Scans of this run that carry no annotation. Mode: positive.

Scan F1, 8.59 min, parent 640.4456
640.439 | 999
638.733 | 72
638.095 | 61
637.426 | 55
619.429 | 58
611.917 | 49
601.129 | 46
599.349 | 49
582.699 | 61
561.349 | 54
505.331 | 61
451.250 | 54
374.288 | 63
333.274 | 46
311.221 | 47
283.272 | 58
211.092 | 46
123.092 | 51
122.095 | 86
121.872 | 63
117.090 | 51
96.942 | 59

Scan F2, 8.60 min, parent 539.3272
539.323 | 219
537.363 | 165
537.331 | 115
536.537 | 125
515.259 | 111
501.299 | 115
499.291 | 132
498.275 | 314
497.278 | 999
492.081 | 118
479.535 | 142
469.403 | 149
455.752 | 108
443.227 | 122
441.226 | 162
360.232 | 122
278.179 | 132
245.180 | 165
230.156 | 122
215.093 | 128
183.105 | 115
169.049 | 142

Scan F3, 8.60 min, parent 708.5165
706.849 | 431
705.450 | 496
696.326 | 368
691.429 | 344
688.480 | 440
687.520 | 368
687.480 | 368
686.570 | 344
647.409 | 567
608.398 | 352
607.385 | 999
552.333 | 360
551.328 | 543
497.256 | 360
495.261 | 616
440.210 | 400
439.200 | 879
383.131 | 360
251.037 | 735
205.026 | 431
178.169 | 424
149.118 | 400

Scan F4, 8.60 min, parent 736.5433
733.546 | 326
724.398 | 319
722.958 | 333
722.383 | 427
721.374 | 376
720.418 | 333
720.369 | 304
701.403 | 340
693.401 | 543
692.935 | 442
663.999 | 326
649.465 | 319
647.434 | 999
609.306 | 348
585.190 | 449
569.874 | 319
532.676 | 348
497.276 | 333
495.263 | 565
429.272 | 427
338.201 | 355
219.172 | 319

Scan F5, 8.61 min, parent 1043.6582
740.352 | 99
722.381 | 146
721.384 | 128
706.351 | 83
704.343 | 146
694.906 | 139
694.413 | 85
693.907 | 233
693.415 | 315
692.914 | 451
692.410 | 613
691.912 | 834
691.837 | 101
691.409 | 999
690.592 | 86
665.315 | 102
662.430 | 82
648.421 | 101
647.414 | 327
405.022 | 83
385.279 | 104
360.300 | 82

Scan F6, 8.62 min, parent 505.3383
505.334 | 999
503.427 | 248
503.351 | 306
503.312 | 270
502.538 | 204
495.314 | 321
481.048 | 328
468.205 | 233
467.318 | 306
467.253 | 343
466.410 | 226
403.245 | 248
400.249 | 255
389.197 | 314
349.286 | 387
347.232 | 292
296.233 | 197
268.143 | 321
187.175 | 284
161.207 | 241
149.086 | 503
72.943 | 343

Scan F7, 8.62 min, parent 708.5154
706.822 | 380
706.450 | 264
706.129 | 406
705.459 | 451
687.464 | 490
663.456 | 258
648.382 | 374
647.417 | 496
610.406 | 271
608.402 | 277
607.391 | 458
552.333 | 412
551.373 | 348
551.322 | 806
496.307 | 316
495.263 | 774
440.217 | 419
439.194 | 999
384.147 | 400
331.151 | 303
288.004 | 258
266.191 | 264

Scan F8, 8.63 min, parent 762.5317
726.365 | 465
725.373 | 999
685.538 | 230
663.452 | 490
608.378 | 372
608.284 | 269
607.388 | 465
551.317 | 436
496.255 | 563
495.261 | 666
445.190 | 255
441.206 | 284
440.189 | 401
439.209 | 485
426.345 | 250
383.146 | 421
331.246 | 255
285.238 | 230
115.076 | 274
102.131 | 353
100.074 | 436
94.061 | 235

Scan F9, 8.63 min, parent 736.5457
733.549 | 999
723.384 | 321
720.403 | 450
708.352 | 314
706.319 | 293
692.400 | 478
691.905 | 342
689.295 | 314
675.320 | 293
663.431 | 435
648.437 | 564
647.423 | 557
646.255 | 350
633.377 | 307
554.987 | 293
551.326 | 920
497.273 | 314
495.273 | 699
439.187 | 507
409.261 | 328
383.138 | 321
175.014 | 307

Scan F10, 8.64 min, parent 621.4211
621.418 | 999
619.454 | 165
618.424 | 151
605.337 | 179
581.440 | 103
579.316 | 106
574.512 | 106
562.505 | 155
515.308 | 134
506.517 | 113
472.188 | 130
409.259 | 117
380.338 | 124
375.205 | 127
372.223 | 155
355.203 | 106
342.070 | 199
327.226 | 137
307.252 | 117
286.847 | 165
275.715 | 168
177.084 | 106

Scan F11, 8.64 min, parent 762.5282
750.274 | 281
730.469 | 270
725.372 | 466
663.446 | 359
608.388 | 775
607.385 | 404
552.332 | 247
551.327 | 831
496.264 | 471
495.261 | 999
445.686 | 270
441.214 | 247
440.199 | 399
439.202 | 993
383.139 | 247
281.115 | 253
233.176 | 331
117.066 | 292
102.130 | 270
99.058 | 270
95.070 | 270
94.062 | 275

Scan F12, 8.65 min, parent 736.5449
734.850 | 623
734.550 | 602
733.544 | 505
723.359 | 645
721.398 | 580
705.333 | 816
702.400 | 494
692.927 | 591
663.479 | 516
648.419 | 999
608.386 | 580
607.375 | 645
552.336 | 494
551.308 | 688
498.278 | 591
495.274 | 462
383.133 | 676
348.148 | 462
297.808 | 494
271.977 | 472
158.958 | 483
153.052 | 462

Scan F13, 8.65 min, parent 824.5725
822.563 | 196
821.612 | 234
767.563 | 128
687.444 | 351
686.439 | 716
685.668 | 204
685.433 | 999
654.723 | 136
551.326 | 131
497.318 | 125
165.139 | 210
165.064 | 128
164.139 | 613
164.109 | 150
163.130 | 152
162.125 | 572
161.104 | 463
160.105 | 144
159.093 | 196
158.094 | 506
132.083 | 131
112.087 | 131

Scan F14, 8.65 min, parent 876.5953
873.622 | 127
873.589 | 122
828.525 | 125
685.433 | 217
452.282 | 127
306.105 | 122
222.078 | 125
217.162 | 120
217.101 | 999
216.126 | 392
215.152 | 174
215.124 | 428
214.154 | 478
213.137 | 784
213.108 | 245
212.169 | 125
212.142 | 197
212.118 | 195
210.126 | 190
171.105 | 113
140.067 | 116
117.853 | 127

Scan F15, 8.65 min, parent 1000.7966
999.172 | 305
982.992 | 258
663.443 | 436
608.397 | 415
607.390 | 762
553.356 | 263
552.320 | 326
551.327 | 662
507.046 | 273
496.262 | 720
495.258 | 999
440.202 | 310
439.207 | 373
343.230 | 494
342.272 | 347
342.143 | 258
341.268 | 326
339.263 | 263
338.354 | 258
335.140 | 268
283.241 | 289
108.851 | 273

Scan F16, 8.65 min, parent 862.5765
780.531 | 409
779.553 | 500
719.456 | 490
686.427 | 990
685.429 | 854
537.436 | 454
535.284 | 418
317.353 | 436
203.147 | 472
202.156 | 981
201.139 | 681
201.114 | 490
201.104 | 445
200.140 | 427
199.163 | 436
199.124 | 999
198.142 | 418
196.171 | 490
184.099 | 563
181.114 | 481
142.122 | 400
129.996 | 436

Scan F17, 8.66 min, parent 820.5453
687.458 | 171
686.429 | 524
685.433 | 873
618.399 | 110
489.344 | 96
486.850 | 98
239.119 | 91
163.134 | 100
162.129 | 206
161.106 | 325
159.097 | 137
159.039 | 110
158.159 | 107
158.094 | 999
156.840 | 98
155.155 | 89
155.105 | 94
149.919 | 101
141.897 | 92
131.061 | 100
112.060 | 103
68.945 | 89

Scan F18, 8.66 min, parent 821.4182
819.527 | 63
818.869 | 80
796.438 | 75
794.378 | 71
688.458 | 88
687.434 | 240
686.435 | 337
685.436 | 999
503.338 | 85
495.265 | 75
488.837 | 66
164.141 | 108
164.113 | 78
162.127 | 212
161.106 | 561
160.108 | 78
159.099 | 286
158.094 | 863
157.127 | 64
151.130 | 66
132.081 | 64
98.096 | 64

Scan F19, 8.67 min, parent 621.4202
621.415 | 999
619.494 | 80
619.432 | 124
619.402 | 433
618.383 | 104
581.474 | 82
578.330 | 109
560.086 | 78
551.324 | 89
539.252 | 78
528.335 | 80
515.395 | 80
508.271 | 102
445.300 | 84
439.202 | 87
387.228 | 80
331.228 | 80
301.827 | 82
301.108 | 102
286.136 | 131
245.031 | 100
240.957 | 95

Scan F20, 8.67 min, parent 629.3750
629.369 | 999
627.525 | 150
627.490 | 146
627.451 | 127
627.405 | 112
626.389 | 266
625.587 | 120
586.424 | 187
564.391 | 187
563.366 | 142
562.090 | 168
558.825 | 206
497.239 | 112
443.257 | 161
425.413 | 105
368.683 | 105
357.149 | 120
343.227 | 101
341.353 | 153
314.118 | 120
211.118 | 168
81.943 | 240

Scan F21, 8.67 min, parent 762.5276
759.471 | 289
759.117 | 300
699.492 | 279
665.462 | 344
663.445 | 672
629.371 | 262
608.405 | 480
607.389 | 650
552.330 | 934
551.325 | 355
497.239 | 273
496.266 | 410
495.259 | 999
441.235 | 289
440.193 | 284
439.202 | 644
435.289 | 382
384.139 | 349
328.084 | 306
327.075 | 289
307.119 | 273
102.126 | 513

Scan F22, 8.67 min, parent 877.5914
875.601 | 164
874.618 | 114
726.473 | 107
686.424 | 96
685.443 | 127
305.100 | 118
219.112 | 159
218.165 | 96
217.104 | 999
216.172 | 142
216.140 | 125
215.162 | 162
215.123 | 623
214.154 | 512
213.976 | 101
213.169 | 96
213.137 | 560
213.108 | 203
212.142 | 142
212.114 | 147
188.020 | 114
62.942 | 103

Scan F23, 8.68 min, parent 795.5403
795.547 | 103
793.522 | 62
772.152 | 62
685.426 | 85
685.418 | 131
608.387 | 103
607.395 | 161
495.260 | 76
463.274 | 60
439.196 | 117
366.847 | 60
137.108 | 194
136.111 | 999
135.053 | 60
134.094 | 102
134.026 | 59
133.076 | 62
130.156 | 125
124.134 | 64
121.091 | 61
107.078 | 99
106.063 | 59

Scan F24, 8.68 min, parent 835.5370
832.529 | 201
831.450 | 234
685.425 | 284
554.870 | 201
551.331 | 243
495.288 | 251
409.259 | 201
178.159 | 197
177.136 | 366
176.141 | 830
175.122 | 362
173.103 | 230
173.099 | 325
173.074 | 822
172.111 | 999
171.092 | 275
156.198 | 214
156.088 | 226
149.104 | 243
146.917 | 222
110.845 | 218
104.888 | 206

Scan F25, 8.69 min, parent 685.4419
685.435 | 999
497.276 | 6

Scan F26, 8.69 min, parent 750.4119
712.380 | 229
711.380 | 551
710.379 | 409
709.378 | 999
696.340 | 50
695.398 | 42
695.346 | 214
694.351 | 99
693.352 | 257
686.437 | 147
685.436 | 224
655.316 | 59
653.325 | 43
523.230 | 34
521.227 | 37
505.201 | 34
388.198 | 31
333.065 | 33
331.140 | 51
317.065 | 31
317.037 | 35
257.077 | 32

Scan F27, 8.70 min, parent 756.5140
756.504 | 181
754.413 | 83
713.378 | 154
712.470 | 78
712.386 | 661
711.445 | 93
711.383 | 361
697.347 | 76
696.356 | 167
695.364 | 118
695.332 | 152
692.891 | 89
687.437 | 156
686.433 | 467
685.430 | 999
652.429 | 76
607.392 | 96
365.214 | 103
350.349 | 81
289.730 | 75
271.160 | 80
94.064 | 514

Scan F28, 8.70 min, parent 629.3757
629.369 | 999
627.506 | 70
627.424 | 153
627.389 | 124
626.424 | 70
626.389 | 95
621.388 | 56
613.884 | 59
587.422 | 65
563.337 | 68
546.989 | 59
533.333 | 79
487.391 | 56
464.470 | 56
376.312 | 57
344.290 | 54
253.148 | 67
219.184 | 62
204.112 | 79
203.998 | 73
157.102 | 54
149.099 | 62

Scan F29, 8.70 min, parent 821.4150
818.581 | 117
793.290 | 142
687.441 | 147
686.434 | 464
685.430 | 999
611.391 | 106
574.832 | 106
568.873 | 130
333.187 | 112
322.706 | 130
261.127 | 110
215.128 | 114
214.149 | 175
162.124 | 378
161.107 | 475
160.106 | 263
159.098 | 224
158.095 | 679
157.086 | 119
155.130 | 136
147.096 | 151
145.075 | 108

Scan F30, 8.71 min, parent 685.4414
685.435 | 999
496.261 | 5

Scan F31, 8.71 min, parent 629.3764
629.370 | 999
627.560 | 52
627.399 | 119
627.247 | 35
626.922 | 35
626.494 | 39
626.285 | 37
577.331 | 34
567.379 | 50
559.338 | 38
502.405 | 37
496.294 | 36
482.788 | 35
463.210 | 42
428.135 | 32
371.229 | 40
359.100 | 36
292.267 | 32
226.035 | 33
164.147 | 38
133.094 | 45
117.071 | 48

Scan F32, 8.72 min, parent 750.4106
713.377 | 47
712.382 | 357
711.380 | 540
710.384 | 673
709.378 | 999
696.344 | 99
695.343 | 132
694.348 | 149
693.347 | 299
686.433 | 46
685.429 | 83
655.313 | 54
653.323 | 71
637.286 | 44
521.213 | 34
489.182 | 58
487.186 | 59
473.137 | 35
396.924 | 33
387.200 | 40
331.140 | 35
315.053 | 33

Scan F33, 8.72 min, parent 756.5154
734.802 | 131
713.480 | 131
713.384 | 477
712.462 | 126
712.380 | 622
711.388 | 259
711.376 | 137
696.373 | 170
696.330 | 128
687.459 | 207
687.423 | 178
686.442 | 237
685.431 | 311
656.316 | 150
607.372 | 137
475.278 | 126
439.194 | 168
430.288 | 146
329.853 | 157
186.126 | 133
95.065 | 187
94.062 | 999

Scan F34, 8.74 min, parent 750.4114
714.361 | 35
713.367 | 69
712.379 | 378
711.379 | 661
710.378 | 562
709.379 | 999
709.246 | 31
697.350 | 32
696.357 | 35
695.345 | 153
694.355 | 106
693.346 | 215
685.428 | 88
653.321 | 61
631.420 | 53
615.542 | 35
521.218 | 38
487.187 | 65
351.085 | 30
333.057 | 33
321.255 | 35
301.060 | 31

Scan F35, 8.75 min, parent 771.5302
769.191 | 143
768.264 | 149
686.445 | 247
663.494 | 138
552.346 | 236
540.431 | 152
537.866 | 166
501.986 | 188
495.261 | 208
441.762 | 160
438.795 | 160
362.924 | 146
313.191 | 166
289.115 | 188
281.051 | 216
166.132 | 163
162.065 | 135
158.964 | 140
109.079 | 500
108.943 | 138
108.079 | 999
107.993 | 168

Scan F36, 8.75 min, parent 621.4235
619.743 | 392
619.418 | 999
618.408 | 500
608.388 | 338
533.379 | 361
500.404 | 330
496.256 | 330
464.290 | 384
447.289 | 376
439.208 | 361
410.093 | 453
388.271 | 338
383.139 | 338
315.180 | 346
311.302 | 369
277.224 | 315
257.138 | 338
230.153 | 415
224.109 | 384
144.055 | 354
129.985 | 415
61.012 | 461

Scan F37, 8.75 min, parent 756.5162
754.156 | 183
743.535 | 160
721.209 | 160
715.400 | 186
713.389 | 307
712.384 | 999
711.382 | 405
697.365 | 174
696.350 | 263
695.387 | 165
695.333 | 174
686.444 | 171
685.437 | 281
656.318 | 192
655.340 | 213
607.388 | 180
552.669 | 165
301.892 | 163
265.192 | 177
150.126 | 216
94.065 | 759
62.909 | 154

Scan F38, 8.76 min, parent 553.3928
551.356 | 711
550.628 | 670
499.282 | 335
498.281 | 550
497.276 | 965
486.367 | 309
441.206 | 999
440.880 | 375
405.110 | 355
393.343 | 295
367.331 | 315
332.831 | 329
314.180 | 322
313.180 | 831
311.291 | 335
298.354 | 409
285.016 | 315
263.186 | 295
261.098 | 335
251.179 | 322
143.080 | 362
107.075 | 309

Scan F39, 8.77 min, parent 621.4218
621.417 | 999
619.890 | 116
619.406 | 195
618.426 | 119
618.408 | 152
615.690 | 106
605.083 | 202
586.313 | 114
585.373 | 119
579.628 | 121
579.467 | 129
573.386 | 114
495.260 | 137
456.211 | 119
439.205 | 121
408.820 | 111
343.077 | 121
315.155 | 121
313.183 | 162
274.157 | 106
206.021 | 126
109.088 | 119

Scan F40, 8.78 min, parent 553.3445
551.360 | 94
546.397 | 84
509.377 | 130
499.274 | 156
498.281 | 313
497.276 | 999
442.219 | 127
441.218 | 311
440.470 | 85
393.232 | 70
369.201 | 73
358.225 | 76
338.212 | 78
314.186 | 151
313.296 | 73
313.181 | 229
290.326 | 72
231.904 | 87
184.878 | 76
184.105 | 75
129.990 | 99
117.055 | 72

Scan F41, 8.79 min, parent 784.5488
782.180 | 115
781.530 | 125
781.189 | 238
742.357 | 109
741.170 | 127
707.451 | 101
663.466 | 145
607.387 | 113
551.325 | 201
495.266 | 141
439.198 | 119
383.146 | 101
279.086 | 115
252.151 | 115
235.095 | 113
190.817 | 123
161.107 | 101
124.085 | 187
123.095 | 109
122.096 | 999
110.030 | 111
81.089 | 101

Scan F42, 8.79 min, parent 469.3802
467.808 | 372
467.372 | 427
467.324 | 463
466.320 | 472
394.168 | 336
336.972 | 345
315.247 | 345
301.290 | 363
299.176 | 281
287.173 | 999
283.060 | 336
280.194 | 381
241.164 | 309
225.147 | 509
213.158 | 291
210.138 | 291
195.105 | 300
189.168 | 291
151.152 | 336
136.077 | 436
97.101 | 327
93.058 | 390

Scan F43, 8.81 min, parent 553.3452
551.627 | 122
551.374 | 79
534.520 | 74
524.344 | 83
498.277 | 202
497.280 | 999
496.546 | 79
465.238 | 81
457.359 | 86
442.213 | 83
441.219 | 198
421.183 | 86
408.490 | 74
395.335 | 74
313.177 | 85
307.109 | 72
287.154 | 93
275.111 | 83
263.209 | 74
171.076 | 85
170.928 | 74
115.955 | 79

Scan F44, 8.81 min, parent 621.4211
621.414 | 999
619.403 | 466
619.350 | 137
618.450 | 137
614.599 | 152
605.391 | 163
561.793 | 155
537.372 | 189
527.009 | 166
523.291 | 152
512.263 | 130
500.417 | 163
455.174 | 118
409.144 | 130
394.190 | 204
384.234 | 133
323.092 | 144
311.288 | 170
216.939 | 178
168.937 | 148
165.106 | 148
155.065 | 122

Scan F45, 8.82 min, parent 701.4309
701.427 | 999
699.493 | 157
699.452 | 148
698.955 | 99
686.617 | 86
662.943 | 97
646.360 | 93
645.379 | 185
611.671 | 106
561.354 | 104
512.488 | 88
414.320 | 95
355.072 | 90
329.188 | 121
325.324 | 86
237.138 | 110
226.951 | 161
223.067 | 117
172.116 | 108
131.074 | 88
122.096 | 86
107.964 | 88

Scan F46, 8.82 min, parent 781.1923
781.182 | 999
779.500 | 243
778.595 | 212
778.541 | 203
778.494 | 166
601.309 | 137
506.285 | 140
431.074 | 215
399.123 | 149
360.023 | 172
359.072 | 166
357.060 | 220
356.067 | 215
346.391 | 149
281.046 | 140
259.159 | 149
255.242 | 146
229.079 | 169
123.092 | 280
122.095 | 850
107.070 | 146
48.954 | 192

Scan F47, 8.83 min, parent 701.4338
701.431 | 999
699.426 | 92
698.451 | 154
697.161 | 63
674.446 | 85
670.178 | 71
661.734 | 65
646.353 | 92
645.370 | 217
635.448 | 62
493.066 | 65
387.024 | 76
345.139 | 72
307.880 | 65
286.140 | 66
265.970 | 71
253.167 | 63
233.176 | 66
226.953 | 139
224.929 | 72
160.110 | 89
137.124 | 69

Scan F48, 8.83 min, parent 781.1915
779.521 | 443
779.480 | 494
779.225 | 325
778.583 | 348
778.164 | 309
777.569 | 303
713.016 | 314
692.120 | 337
357.898 | 314
357.069 | 601
356.064 | 500
355.072 | 516
300.051 | 494
288.015 | 314
285.010 | 494
281.053 | 438
266.994 | 449
258.163 | 365
224.073 | 303
207.029 | 337
122.093 | 999
107.072 | 359

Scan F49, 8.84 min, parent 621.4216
621.419 | 999
619.900 | 168
619.500 | 83
619.394 | 313
618.435 | 149
618.366 | 83
603.380 | 79
582.905 | 79
567.297 | 83
553.384 | 79
491.490 | 83
491.229 | 76
432.263 | 79
421.142 | 77
400.130 | 77
383.130 | 79
315.997 | 76
311.301 | 79
245.037 | 83
242.954 | 83
216.930 | 93
200.973 | 77

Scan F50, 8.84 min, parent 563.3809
563.376 | 999
561.387 | 213
561.343 | 134
560.788 | 81
560.482 | 101
560.384 | 90
545.421 | 125
524.404 | 83
523.407 | 86
521.367 | 145
468.312 | 88
439.255 | 112
429.279 | 101
418.841 | 103
304.137 | 79
302.806 | 92
226.952 | 151
176.108 | 90
163.159 | 116
158.964 | 130
137.129 | 94
122.087 | 83

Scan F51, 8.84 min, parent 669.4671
669.462 | 999
667.219 | 54
666.885 | 57
663.502 | 79
661.294 | 57
590.184 | 47
551.018 | 69
550.298 | 47
533.383 | 48
510.337 | 54
447.331 | 63
439.869 | 51
397.232 | 46
385.159 | 56
384.380 | 43
305.030 | 57
283.298 | 59
283.268 | 47
247.245 | 51
226.950 | 72
158.964 | 102
133.016 | 67

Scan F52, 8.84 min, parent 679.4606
679.458 | 999
677.470 | 233
677.456 | 259
677.351 | 200
607.474 | 208
568.329 | 456
567.312 | 233
565.421 | 226
511.259 | 350
496.272 | 284
495.262 | 168
493.668 | 186
470.222 | 200
455.200 | 277
439.204 | 558
437.443 | 200
399.137 | 514
343.069 | 200
328.091 | 182
267.085 | 222
135.007 | 171
125.092 | 182

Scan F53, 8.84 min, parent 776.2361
664.438 | 230
429.098 | 361
372.097 | 251
371.101 | 317
360.024 | 379
359.033 | 543
357.061 | 251
355.067 | 999
342.017 | 292
341.014 | 977
301.062 | 412
300.060 | 248
299.060 | 857
283.052 | 299
282.052 | 292
281.050 | 835
266.996 | 806
225.045 | 241
223.063 | 539
207.025 | 295
147.064 | 365
140.895 | 226

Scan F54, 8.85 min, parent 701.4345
699.463 | 999
670.456 | 553
661.505 | 635
645.366 | 918
556.568 | 675
546.368 | 621
526.154 | 621
524.466 | 553
502.261 | 675
463.277 | 702
402.218 | 526
389.247 | 540
377.664 | 743
299.280 | 553
295.131 | 526
228.206 | 621
228.143 | 675
226.945 | 635
196.202 | 553
190.149 | 648
158.962 | 567
107.966 | 513

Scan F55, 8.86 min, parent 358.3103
358.308 | 999
352.163 | 56
343.279 | 193
342.276 | 382
329.299 | 55
329.261 | 61
328.252 | 78
325.051 | 57
313.888 | 57
303.218 | 65
252.151 | 57
245.177 | 57
244.168 | 57
232.163 | 71
231.160 | 96
230.152 | 112
189.106 | 56
175.121 | 58
173.115 | 58
168.059 | 59
138.088 | 57
134.083 | 55

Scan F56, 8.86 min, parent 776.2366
539.842 | 170
430.093 | 287
429.082 | 423
371.094 | 326
361.021 | 217
360.025 | 270
359.030 | 273
356.070 | 376
355.069 | 999
342.022 | 175
341.018 | 515
324.974 | 175
303.017 | 181
300.064 | 264
299.059 | 559
297.081 | 309
285.003 | 620
281.051 | 409
266.996 | 654
225.047 | 295
223.063 | 342
149.046 | 198

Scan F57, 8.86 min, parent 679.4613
679.468 | 999
625.382 | 256
608.396 | 182
607.396 | 194
607.384 | 186
567.331 | 461
567.295 | 217
551.315 | 267
512.276 | 310
511.257 | 492
495.260 | 573
455.195 | 399
447.305 | 201
439.200 | 345
405.234 | 205
400.140 | 194
384.136 | 182
383.139 | 337
232.921 | 186
176.150 | 190
145.091 | 182
136.112 | 232

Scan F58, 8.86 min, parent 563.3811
563.376 | 999
561.389 | 338
560.384 | 103
524.338 | 138
521.359 | 113
497.802 | 110
460.322 | 110
444.770 | 96
401.847 | 94
387.239 | 94
371.040 | 122
274.167 | 103
248.241 | 110
245.255 | 96
235.055 | 101
226.943 | 122
195.136 | 94
184.900 | 113
167.072 | 101
160.110 | 103
159.119 | 110
158.964 | 115

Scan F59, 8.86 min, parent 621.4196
621.412 | 999
619.726 | 122
619.414 | 348
588.347 | 134
545.708 | 181
511.248 | 122
433.335 | 136
408.252 | 117
399.111 | 122
340.348 | 125
311.287 | 120
279.192 | 178
273.199 | 131
246.047 | 134
243.124 | 128
219.134 | 122
196.953 | 156
159.114 | 122
149.134 | 281
122.091 | 134
107.963 | 147
107.072 | 120

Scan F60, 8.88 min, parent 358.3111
358.310 | 999
343.345 | 58
343.285 | 227
342.273 | 385
335.038 | 69
328.265 | 146
301.235 | 53
287.222 | 64
267.889 | 66
259.105 | 53
258.178 | 106
244.170 | 106
238.129 | 53
232.175 | 88
230.149 | 217
216.142 | 52
202.115 | 58
190.229 | 52
188.135 | 58
129.059 | 65
120.076 | 64
119.023 | 57

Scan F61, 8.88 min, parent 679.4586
679.453 | 999
677.811 | 110
677.447 | 385
677.127 | 107
665.703 | 110
642.391 | 112
624.373 | 140
607.389 | 135
567.326 | 202
551.320 | 187
512.254 | 127
511.264 | 374
495.266 | 215
455.188 | 127
399.135 | 247
383.133 | 200
343.081 | 185
333.158 | 118
184.876 | 105
158.064 | 110
147.115 | 105
129.990 | 107

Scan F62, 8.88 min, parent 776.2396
733.577 | 360
503.396 | 373
431.094 | 348
417.043 | 531
371.097 | 487
359.023 | 582
358.060 | 392
357.068 | 696
356.063 | 392
355.068 | 999
345.987 | 354
341.026 | 512
311.303 | 367
299.058 | 480
285.007 | 525
281.048 | 974
273.759 | 360
225.038 | 455
223.065 | 525
167.051 | 538
149.040 | 468
81.012 | 348

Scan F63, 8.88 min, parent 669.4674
669.463 | 999
667.332 | 68
660.956 | 91
644.905 | 75
605.416 | 91
600.938 | 78
487.307 | 80
403.805 | 76
395.105 | 68
334.125 | 73
311.303 | 105
300.021 | 118
283.262 | 120
233.207 | 68
227.059 | 85
225.189 | 90
207.023 | 65
203.143 | 81
158.961 | 140
156.078 | 65
154.090 | 78
141.082 | 75

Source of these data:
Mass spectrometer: maXis
Extract: methanol
Dose: 10 µM
Run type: standard
Project: NIH Pharmacologically Active Library
